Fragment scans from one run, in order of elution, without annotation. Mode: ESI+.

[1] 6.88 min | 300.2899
│ Ion m/z │ int % │
│ 300.291 │ 100 │
│ 295.179 │ 3 │
│ 290.262 │ 3 │
│ 290.123 │ 3 │
│ 289.680 │ 3 │
│ 284.269 │ 9 │
│ 283.264 │ 13 │
│ 282.279 │ 8 │
│ 267.172 │ 3 │
│ 219.036 │ 3 │
│ 209.190 │ 3 │
│ 193.124 │ 3 │
│ 165.123 │ 3 │
│ 159.122 │ 3 │
│ 155.108 │ 4 │
│ 154.166 │ 3 │
│ 146.047 │ 3 │
│ 145.089 │ 4 │
│ 135.113 │ 3 │
│ 118.067 │ 3 │
│ 113.094 │ 3 │
│ 111.118 │ 5 │
│ 99.045 │ 3 │
│ 97.098 │ 3 │
│ 95.084 │ 3 │
│ 83.083 │ 5 │
│ 81.073 │ 3 │
│ 76.038 │ 3 │

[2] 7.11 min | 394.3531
│ Ion m/z │ int % │
│ 394.351 │ 6 │
│ 379.339 │ 8 │
│ 378.330 │ 22 │
│ 377.376 │ 5 │
│ 377.326 │ 100 │
│ 373.346 │ 3 │
│ 337.289 │ 4 │
│ 329.215 │ 3 │
│ 208.140 │ 3 │
│ 196.126 │ 4 │
│ 195.122 │ 44 │
│ 183.216 │ 3 │
│ 177.112 │ 6 │
│ 171.118 │ 3 │
│ 151.097 │ 9 │
│ 149.029 │ 4 │
│ 142.167 │ 3 │
│ 134.086 │ 4 │
│ 133.124 │ 3 │
│ 133.083 │ 25 │
│ 130.073 │ 4 │
│ 126.018 │ 5 │
│ 125.131 │ 3 │
│ 121.099 │ 5 │
│ 109.102 │ 5 │
│ 107.068 │ 4 │
│ 99.115 │ 3 │
│ 89.058 │ 15 │

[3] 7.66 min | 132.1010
│ Ion m/z │ int % │
│ 132.100 │ 67 │
│ 121.025 │ 19 │
│ 118.965 │ 5 │
│ 115.962 │ 12 │
│ 112.016 │ 17 │
│ 100.009 │ 14 │
│ 88.000 │ 15 │
│ 87.100 │ 20 │
│ 86.094 │ 100 │

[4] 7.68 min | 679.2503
│ Ion m/z │ int % │
│ 677.471 │ 16 │
│ 676.470 │ 16 │
│ 675.461 │ 16 │
│ 660.640 │ 4 │
│ 507.367 │ 5 │
│ 464.835 │ 4 │
│ 423.289 │ 4 │
│ 367.147 │ 12 │
│ 366.138 │ 23 │
│ 365.207 │ 5 │
│ 365.138 │ 100 │
│ 364.232 │ 4 │
│ 355.286 │ 6 │
│ 355.068 │ 4 │
│ 353.082 │ 5 │
│ 347.260 │ 7 │
│ 339.104 │ 4 │
│ 338.106 │ 20 │
│ 337.105 │ 59 │
│ 335.211 │ 4 │
│ 254.064 │ 4 │
│ 197.117 │ 4 │
│ 189.101 │ 5 │
│ 155.101 │ 7 │
│ 125.093 │ 6 │
│ 111.112 │ 5 │
│ 111.080 │ 4 │
│ 87.042 │ 5 │

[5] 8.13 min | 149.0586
│ Ion m/z │ int % │
│ 149.059 │ 100 │
│ 126.965 │ 13 │
│ 105.032 │ 18 │
│ 76.001 │ 19 │

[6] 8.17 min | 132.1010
│ Ion m/z │ int % │
│ 132.101 │ 100 │
│ 126.970 │ 7 │
│ 112.018 │ 26 │
│ 90.977 │ 12 │
│ 87.102 │ 11 │
│ 86.094 │ 35 │

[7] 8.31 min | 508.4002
│ Ion m/z │ int % │
│ 505.383 │ 65 │
│ 458.842 │ 50 │
│ 443.287 │ 54 │
│ 365.130 │ 47 │
│ 353.151 │ 49 │
│ 289.193 │ 46 │
│ 286.189 │ 54 │
│ 261.241 │ 46 │
│ 257.227 │ 84 │
│ 244.165 │ 46 │
│ 243.161 │ 77 │
│ 232.197 │ 50 │
│ 229.160 │ 49 │
│ 153.090 │ 48 │
│ 125.095 │ 100 │
│ 123.079 │ 51 │
│ 121.103 │ 48 │
│ 111.076 │ 46 │
│ 111.043 │ 46 │
│ 108.055 │ 59 │
│ 105.032 │ 52 │
│ 101.061 │ 54 │
│ 99.079 │ 44 │
│ 99.041 │ 92 │
│ 95.084 │ 89 │
│ 93.070 │ 97 │
│ 85.066 │ 50 │
│ 83.048 │ 48 │

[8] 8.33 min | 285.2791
│ Ion m/z │ int % │
│ 285.280 │ 100 │
│ 283.197 │ 19 │
│ 270.213 │ 23 │
│ 269.243 │ 15 │
│ 269.149 │ 24 │
│ 264.011 │ 23 │
│ 262.898 │ 15 │
│ 247.242 │ 16 │
│ 242.279 │ 18 │
│ 232.145 │ 17 │
│ 229.211 │ 20 │
│ 226.125 │ 14 │
│ 219.216 │ 18 │
│ 216.924 │ 19 │
│ 202.139 │ 24 │
│ 173.184 │ 21 │
│ 162.888 │ 22 │
│ 155.066 │ 20 │
│ 137.129 │ 24 │
│ 125.127 │ 18 │
│ 125.096 │ 15 │
│ 117.090 │ 27 │
│ 111.122 │ 20 │
│ 109.095 │ 21 │
│ 103.074 │ 23 │
│ 97.096 │ 20 │
│ 97.065 │ 23 │
│ 89.061 │ 17 │

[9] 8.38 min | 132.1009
│ Ion m/z │ int % │
│ 132.101 │ 89 │
│ 120.026 │ 13 │
│ 116.972 │ 16 │
│ 111.023 │ 36 │
│ 101.011 │ 14 │
│ 100.015 │ 18 │
│ 90.975 │ 15 │
│ 87.100 │ 17 │
│ 86.095 │ 100 │

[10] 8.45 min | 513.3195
│ Ion m/z │ int % │
│ 513.321 │ 100 │
│ 511.395 │ 8 │
│ 498.417 │ 8 │
│ 475.347 │ 8 │
│ 337.906 │ 9 │
│ 297.215 │ 12 │
│ 277.138 │ 9 │
│ 274.991 │ 7 │
│ 273.171 │ 7 │
│ 262.260 │ 7 │
│ 260.191 │ 8 │
│ 224.126 │ 8 │
│ 211.093 │ 8 │
│ 209.217 │ 8 │
│ 209.120 │ 8 │
│ 205.118 │ 7 │
│ 200.140 │ 7 │
│ 192.175 │ 8 │
│ 191.105 │ 8 │
│ 172.118 │ 8 │
│ 171.136 │ 8 │
│ 151.070 │ 7 │
│ 149.058 │ 14 │
│ 123.109 │ 8 │
│ 123.045 │ 8 │
│ 113.022 │ 8 │
│ 105.030 │ 7 │
│ 89.057 │ 9 │

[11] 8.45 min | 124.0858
│ Ion m/z │ int % │
│ 124.086 │ 100 │
│ 114.849 │ 4 │
│ 107.056 │ 4 │
│ 97.860 │ 7 │
│ 83.044 │ 9 │

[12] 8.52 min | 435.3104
│ Ion m/z │ int % │
│ 433.352 │ 7 │
│ 433.320 │ 9 │
│ 433.281 │ 7 │
│ 421.357 │ 6 │
│ 393.309 │ 6 │
│ 373.330 │ 7 │
│ 270.251 │ 27 │
│ 269.246 │ 94 │
│ 255.228 │ 12 │
│ 234.077 │ 6 │
│ 213.102 │ 5 │
│ 201.156 │ 6 │
│ 179.066 │ 5 │
│ 159.097 │ 6 │
│ 157.926 │ 7 │
│ 153.129 │ 5 │
│ 153.089 │ 5 │
│ 150.062 │ 5 │
│ 149.058 │ 100 │
│ 145.097 │ 6 │
│ 140.117 │ 6 │
│ 122.099 │ 6 │
│ 113.056 │ 6 │
│ 109.098 │ 7 │
│ 106.037 │ 5 │
│ 105.030 │ 22 │
│ 96.086 │ 8 │
│ 95.095 │ 5 │

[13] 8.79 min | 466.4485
│ Ion m/z │ int % │
│ 449.422 │ 5 │
│ 285.327 │ 4 │
│ 284.324 │ 23 │
│ 283.322 │ 100 │
│ 281.304 │ 2 │
│ 270.305 │ 5 │
│ 269.302 │ 32 │
│ 164.112 │ 3 │
│ 163.108 │ 24 │
│ 150.093 │ 8 │
│ 149.090 │ 87 │
│ 106.058 │ 2 │
│ 105.054 │ 21 │

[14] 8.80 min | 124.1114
│ Ion m/z │ int % │
│ 124.111 │ 100 │
│ 120.855 │ 5 │
│ 109.955 │ 3 │
│ 108.104 │ 3 │
│ 98.891 │ 3 │
│ 87.984 │ 3 │

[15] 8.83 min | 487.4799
│ Ion m/z │ int % │
│ 487.483 │ 100 │
│ 485.527 │ 11 │
│ 485.407 │ 15 │
│ 484.531 │ 12 │
│ 484.488 │ 13 │
│ 443.474 │ 11 │
│ 443.445 │ 11 │
│ 431.502 │ 11 │
│ 427.476 │ 11 │
│ 422.423 │ 13 │
│ 409.480 │ 11 │
│ 393.482 │ 15 │
│ 378.711 │ 13 │
│ 332.391 │ 9 │
│ 316.123 │ 16 │
│ 277.290 │ 13 │
│ 258.126 │ 10 │
│ 245.174 │ 9 │
│ 218.214 │ 11 │
│ 202.246 │ 14 │
│ 195.220 │ 17 │
│ 176.174 │ 11 │
│ 158.180 │ 10 │
│ 149.119 │ 13 │
│ 143.137 │ 10 │
│ 127.123 │ 11 │
│ 112.939 │ 9 │
│ 108.053 │ 14 │

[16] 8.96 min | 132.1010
│ Ion m/z │ int % │
│ 132.102 │ 100 │
│ 117.063 │ 10 │
│ 111.022 │ 14 │
│ 101.006 │ 9 │
│ 87.095 │ 26 │
│ 86.094 │ 94 │

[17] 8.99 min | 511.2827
│ Ion m/z │ int % │
│ 511.282 │ 24 │
│ 509.374 │ 4 │
│ 493.406 │ 4 │
│ 470.342 │ 3 │
│ 452.393 │ 6 │
│ 397.262 │ 3 │
│ 373.308 │ 3 │
│ 367.138 │ 4 │
│ 365.135 │ 3 │
│ 296.267 │ 3 │
│ 279.147 │ 3 │
│ 277.214 │ 3 │
│ 221.157 │ 4 │
│ 212.136 │ 5 │
│ 211.141 │ 3 │
│ 210.871 │ 3 │
│ 195.124 │ 4 │
│ 163.109 │ 4 │
│ 160.949 │ 3 │
│ 144.934 │ 6 │
│ 143.936 │ 4 │
│ 142.964 │ 4 │
│ 142.938 │ 100 │
│ 131.086 │ 3 │
│ 124.086 │ 3 │
│ 101.058 │ 4 │
│ 95.085 │ 4 │
│ 91.009 │ 3 │

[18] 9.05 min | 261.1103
│ Ion m/z │ int % │
│ 261.110 │ 100 │
│ 255.864 │ 7 │
│ 248.296 │ 8 │
│ 243.155 │ 9 │
│ 226.139 │ 4 │
│ 225.148 │ 8 │
│ 220.103 │ 8 │
│ 207.142 │ 5 │
│ 203.126 │ 7 │
│ 202.088 │ 7 │
│ 189.126 │ 9 │
│ 189.095 │ 8 │
│ 184.008 │ 9 │
│ 167.103 │ 8 │
│ 155.068 │ 6 │
│ 141.091 │ 11 │
│ 136.088 │ 10 │
│ 135.113 │ 6 │
│ 132.099 │ 9 │
│ 124.975 │ 9 │
│ 119.071 │ 10 │
│ 111.051 │ 11 │

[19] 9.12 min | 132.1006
│ Ion m/z │ int % │
│ 132.100 │ 100 │
│ 118.967 │ 10 │
│ 116.968 │ 9 │
│ 111.015 │ 15 │
│ 87.096 │ 32 │
│ 86.095 │ 79 │

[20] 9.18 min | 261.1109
│ Ion m/z │ int % │
│ 261.110 │ 100 │
│ 250.792 │ 1 │
│ 245.142 │ 15 │
│ 242.174 │ 13 │
│ 228.164 │ 10 │
│ 227.159 │ 14 │
│ 213.877 │ 13 │
│ 207.095 │ 7 │
│ 189.123 │ 12 │
│ 184.091 │ 11 │
│ 173.092 │ 11 │
│ 166.154 │ 9 │
│ 163.096 │ 13 │
│ 161.096 │ 14 │
│ 145.050 │ 15 │
│ 125.031 │ 10 │
│ 115.077 │ 10 │
│ 101.061 │ 11 │
│ 83.052 │ 17 │

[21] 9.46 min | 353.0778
│ Ion m/z │ int % │
│ 353.078 │ 34 │
│ 351.304 │ 10 │
│ 351.259 │ 18 │
│ 351.213 │ 100 │
│ 337.234 │ 12 │
│ 335.298 │ 19 │
│ 335.175 │ 17 │
│ 334.295 │ 21 │
│ 333.196 │ 14 │
│ 309.170 │ 13 │
│ 287.124 │ 15 │
│ 274.003 │ 19 │
│ 233.158 │ 30 │
│ 230.153 │ 14 │
│ 226.959 │ 16 │
│ 223.026 │ 12 │
│ 218.922 │ 18 │
│ 217.076 │ 21 │
│ 210.080 │ 16 │
│ 190.029 │ 20 │
│ 185.093 │ 21 │
│ 173.157 │ 19 │
│ 153.100 │ 14 │
│ 152.090 │ 3 │
│ 151.104 │ 17 │
│ 134.023 │ 20 │
│ 111.080 │ 17 │
│ 80.947 │ 15 │

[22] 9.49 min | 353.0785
│ Ion m/z │ int % │
│ 353.079 │ 34 │
│ 351.364 │ 8 │
│ 351.214 │ 100 │
│ 351.177 │ 31 │
│ 351.118 │ 36 │
│ 340.857 │ 15 │
│ 338.253 │ 15 │
│ 336.285 │ 16 │
│ 335.200 │ 14 │
│ 334.304 │ 20 │
│ 333.205 │ 14 │
│ 293.154 │ 14 │
│ 291.187 │ 6 │
│ 286.168 │ 15 │
│ 285.173 │ 6 │
│ 285.036 │ 17 │
│ 284.177 │ 18 │
│ 269.076 │ 10 │
│ 254.137 │ 18 │
│ 252.122 │ 15 │
│ 251.129 │ 21 │
│ 225.082 │ 14 │
│ 219.996 │ 2 │
│ 216.919 │ 21 │
│ 211.038 │ 6 │
│ 161.099 │ 18 │
│ 99.087 │ 20 │
│ 80.945 │ 22 │

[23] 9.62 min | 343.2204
│ Ion m/z │ int % │
│ 341.368 │ 27 │
│ 341.327 │ 46 │
│ 341.285 │ 27 │
│ 341.257 │ 20 │
│ 341.217 │ 18 │
│ 341.099 │ 30 │
│ 327.277 │ 20 │
│ 325.329 │ 23 │
│ 313.949 │ 22 │
│ 309.287 │ 30 │
│ 309.257 │ 15 │
│ 309.226 │ 12 │
│ 274.919 │ 17 │
│ 273.941 │ 10 │
│ 273.234 │ 19 │
│ 218.117 │ 18 │
│ 211.209 │ 15 │
│ 205.122 │ 15 │
│ 177.137 │ 13 │
│ 174.079 │ 20 │
│ 165.134 │ 20 │
│ 164.110 │ 52 │
│ 163.104 │ 100 │
│ 149.092 │ 20 │
│ 129.053 │ 18 │
│ 113.093 │ 25 │
│ 106.060 │ 40 │
│ 105.053 │ 21 │

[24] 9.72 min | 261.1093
│ Ion m/z │ int % │
│ 261.113 │ 100 │
│ 259.152 │ 8 │
│ 245.158 │ 6 │
│ 243.164 │ 4 │
│ 243.098 │ 13 │
│ 232.784 │ 7 │
│ 227.168 │ 12 │
│ 226.148 │ 13 │
│ 225.103 │ 12 │
│ 209.142 │ 8 │
│ 207.144 │ 13 │
│ 205.071 │ 6 │
│ 189.082 │ 9 │
│ 181.120 │ 8 │
│ 176.060 │ 2 │
│ 174.108 │ 10 │
│ 165.090 │ 9 │
│ 160.204 │ 3 │
│ 134.091 │ 11 │
│ 125.029 │ 11 │

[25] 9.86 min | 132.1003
│ Ion m/z │ int % │
│ 132.102 │ 100 │
│ 130.157 │ 14 │
│ 90.973 │ 22 │
│ 87.092 │ 15 │
│ 86.095 │ 56 │

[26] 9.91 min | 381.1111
│ Ion m/z │ int % │
│ 379.245 │ 68 │
│ 379.211 │ 78 │
│ 379.178 │ 74 │
│ 379.147 │ 48 │
│ 379.117 │ 65 │
│ 364.313 │ 100 │
│ 364.279 │ 68 │
│ 364.253 │ 86 │
│ 363.324 │ 86 │
│ 363.286 │ 44 │
│ 338.173 │ 58 │
│ 337.175 │ 44 │
│ 336.285 │ 66 │
│ 315.193 │ 62 │
│ 313.114 │ 53 │
│ 312.049 │ 47 │
│ 310.905 │ 56 │
│ 306.265 │ 55 │
│ 298.852 │ 77 │
│ 247.092 │ 64 │
│ 244.141 │ 66 │
│ 239.117 │ 65 │
│ 209.113 │ 62 │
│ 195.121 │ 68 │
│ 174.942 │ 66 │
│ 172.019 │ 51 │
│ 131.948 │ 45 │
│ 88.112 │ 61 │

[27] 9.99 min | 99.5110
│ Ion m/z │ int % │
│ 98.003 │ 22 │
│ 97.118 │ 9 │
│ 97.026 │ 10 │
│ 97.008 │ 78 │
│ 96.008 │ 60 │
│ 90.000 │ 9 │
│ 88.021 │ 30 │
│ 88.002 │ 48 │
│ 87.002 │ 100 │
│ 77.998 │ 25 │
│ 74.936 │ 14 │

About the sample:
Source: Homo sapiens
Mass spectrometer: maXis
Preparation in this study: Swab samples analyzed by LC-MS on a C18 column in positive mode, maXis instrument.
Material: skin swab, ear
Method: C18 column, positive mode, maXis
Title: Surferbiome London
MassIVE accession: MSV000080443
